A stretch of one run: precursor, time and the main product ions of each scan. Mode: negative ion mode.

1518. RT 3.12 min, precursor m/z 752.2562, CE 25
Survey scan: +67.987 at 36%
112.9837;325
123.8832;30
180.9719;46
196.0357;73
204.1664;33
264.0244;35
283.2621;297
310.9512;60
332.2382;30
351.2516;33
378.8787;74
399.9370;50
420.2598;35
439.4938;32
443.9241;35
480.3069;1000
548.2911;417
616.2668;71
638.2018;97
706.1938;48

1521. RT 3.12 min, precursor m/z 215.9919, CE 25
144.0070;21
215.9916;1000

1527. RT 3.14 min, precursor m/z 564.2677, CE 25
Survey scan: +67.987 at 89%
78.9573;85
101.0226;286
154.0620;45
164.9252;170
196.0363;853
197.2250;43
223.9623;133
235.9297;40
279.2312;291
279.9889;253
283.2624;1000
297.9987;468
403.1897;410
428.2662;163
447.1797;126
451.0399;44
480.3062;639
485.9654;41
504.3066;96
518.2523;171

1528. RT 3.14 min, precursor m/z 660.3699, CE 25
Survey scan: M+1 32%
176.0285;103
196.0368;282
283.2628;844
325.2271;84
404.1287;105
480.3078;1000
548.2276;151

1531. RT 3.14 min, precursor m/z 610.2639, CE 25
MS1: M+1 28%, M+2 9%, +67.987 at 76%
164.9258;41
196.0364;76
223.9619;49
279.9886;132
297.9989;392
403.1899;72
447.1801;63
518.2541;68
564.2579;1000

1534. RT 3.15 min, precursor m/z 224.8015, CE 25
126.9031;63
224.8015;1000

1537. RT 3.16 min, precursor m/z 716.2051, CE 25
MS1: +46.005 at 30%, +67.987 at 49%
94.9517;49
226.9817;176
285.9767;147
324.9900;48
340.2982;51
419.2525;54
433.1634;53
480.3064;77
534.2225;102
536.2422;438
552.2358;147
580.2313;1000
620.2520;100
698.6908;55

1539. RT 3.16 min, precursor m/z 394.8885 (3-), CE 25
77.2822;38
102.9471;56
112.9837;63
143.7157;47
146.9364;279
174.9541;104
190.9266;1000
193.7854;44
227.0529;138
242.9404;40
258.9139;116
267.4993;47
301.5245;89
301.5587;69
327.2298;125
443.5645;41
474.7111;48

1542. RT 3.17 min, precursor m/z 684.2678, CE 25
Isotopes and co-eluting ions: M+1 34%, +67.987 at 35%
112.9837;142
196.0362;70
264.0218;30
283.2623;426
371.9431;48
480.3064;1000
548.2901;229
638.2024;35

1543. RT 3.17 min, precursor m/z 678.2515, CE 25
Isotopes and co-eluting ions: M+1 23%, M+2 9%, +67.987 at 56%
174.9536;51
196.0357;41
236.9461;64
279.9882;58
297.9987;133
304.9328;65
325.9939;261
365.9840;57
413.2190;174
518.2510;39
564.2582;1000
632.2463;111

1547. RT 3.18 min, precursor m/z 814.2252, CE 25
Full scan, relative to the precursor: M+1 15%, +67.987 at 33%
112.9838;156
168.0475;155
174.9543;400
212.7610;107
217.1918;113
236.9450;263
304.9334;465
325.9944;264
372.9213;663
413.2211;252
564.2576;1000
583.3162;114
632.2448;597
678.2386;170

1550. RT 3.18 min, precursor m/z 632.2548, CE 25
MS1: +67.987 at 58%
80.9183;32
110.9230;47
196.0364;109
232.9245;37
236.9460;39
240.2856;41
243.2205;33
283.2618;126
297.9995;68
304.9324;41
325.9941;381
413.2200;211
428.2648;40
447.0451;34
480.3066;137
485.8085;36
548.2925;36
564.2585;1000

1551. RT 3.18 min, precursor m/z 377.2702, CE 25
85.0110;626
231.7350;858
240.9265;1000
259.9788;712
347.0345;739

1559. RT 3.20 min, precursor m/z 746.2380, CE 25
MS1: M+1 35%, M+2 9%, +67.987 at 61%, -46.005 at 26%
174.9542;162
236.9463;209
297.9993;129
304.9337;363
325.9936;294
365.9892;98
367.8069;65
372.9182;320
406.2167;55
413.2197;312
564.2578;1000
607.6085;67
632.2492;446
678.2383;144

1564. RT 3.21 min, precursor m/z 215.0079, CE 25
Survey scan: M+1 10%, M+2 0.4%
214.9586;9
215.0079;1000
215.1266;6

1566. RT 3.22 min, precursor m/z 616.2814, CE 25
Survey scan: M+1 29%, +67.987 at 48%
112.9831;48
196.0364;90
229.8738;38
283.2623;506
480.2265;43
480.3062;1000
502.2824;35
548.2855;312

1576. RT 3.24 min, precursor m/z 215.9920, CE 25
144.0072;27
172.0020;6
215.9913;1000

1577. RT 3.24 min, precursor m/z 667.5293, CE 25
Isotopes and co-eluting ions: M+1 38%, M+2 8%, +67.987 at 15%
255.2310;1000
256.2343;45
667.5298;310

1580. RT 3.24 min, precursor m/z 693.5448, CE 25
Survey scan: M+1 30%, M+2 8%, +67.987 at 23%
255.2313;128
281.2466;1000
282.2502;47
579.2260;48
693.5398;76

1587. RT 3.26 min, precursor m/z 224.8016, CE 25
126.9032;65
224.8015;1000

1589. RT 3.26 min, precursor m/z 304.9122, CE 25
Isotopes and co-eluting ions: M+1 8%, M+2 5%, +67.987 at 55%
146.9593;181
158.9764;40
174.9542;1000
260.2437;39
304.9129;32

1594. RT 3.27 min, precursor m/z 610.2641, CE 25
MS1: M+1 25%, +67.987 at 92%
82.0945;98
91.0499;103
196.0340;139
297.9986;381
564.2599;1000

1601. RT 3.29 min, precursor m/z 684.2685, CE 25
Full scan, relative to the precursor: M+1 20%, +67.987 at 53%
112.9840;131
196.0359;58
226.9128;77
283.2629;366
302.7856;32
353.9337;33
403.8885;33
480.3069;1000
502.2840;41
536.2603;35
548.1914;40
548.2877;253
638.1994;36

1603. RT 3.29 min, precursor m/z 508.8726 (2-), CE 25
174.9540;93
224.0676;92
283.2623;1000
304.9119;425
311.2863;33

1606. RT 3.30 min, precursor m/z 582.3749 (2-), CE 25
83.8960;96
87.6467;96
94.6660;87
270.3258;93
297.2764;428
305.9396;103
522.3519;1000

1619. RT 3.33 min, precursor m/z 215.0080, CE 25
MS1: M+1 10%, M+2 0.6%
214.9582;8
215.0079;1000
215.1259;7

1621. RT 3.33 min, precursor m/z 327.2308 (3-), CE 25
102.9470;191
112.9844;36
146.8992;32
146.9366;1000
174.9547;115
190.9265;872
229.1939;52
282.8493;50
283.2410;452
301.5280;31
327.2285;747

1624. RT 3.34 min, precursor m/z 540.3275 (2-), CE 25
76.4131;69
78.3669;56
87.6548;68
149.9281;55
226.8815;174
234.9309;421
235.9312;147
255.2309;731
301.5264;106
480.3064;1000
761.4938;61
956.1885;60
956.3983;67

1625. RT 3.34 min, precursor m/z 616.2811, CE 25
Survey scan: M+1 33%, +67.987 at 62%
89.9687;34
112.9836;45
114.8989;41
168.0390;38
196.0347;105
216.8624;36
283.2618;456
310.9120;37
459.3112;42
480.2272;54
480.3057;1000
548.2841;245

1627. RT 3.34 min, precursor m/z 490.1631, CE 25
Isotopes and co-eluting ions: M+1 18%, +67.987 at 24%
99.9238;318
115.9189;421
144.9220;247
184.9479;1000
230.0469;298
286.9841;357
335.0389;235
444.1850;383

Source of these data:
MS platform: Thermo Q Exactive Plus Orbitrap
Study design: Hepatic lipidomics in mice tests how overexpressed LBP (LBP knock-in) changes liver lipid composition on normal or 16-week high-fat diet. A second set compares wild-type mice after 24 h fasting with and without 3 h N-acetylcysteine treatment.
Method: negative mode, reversed phase C18
Run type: pooled QC
Run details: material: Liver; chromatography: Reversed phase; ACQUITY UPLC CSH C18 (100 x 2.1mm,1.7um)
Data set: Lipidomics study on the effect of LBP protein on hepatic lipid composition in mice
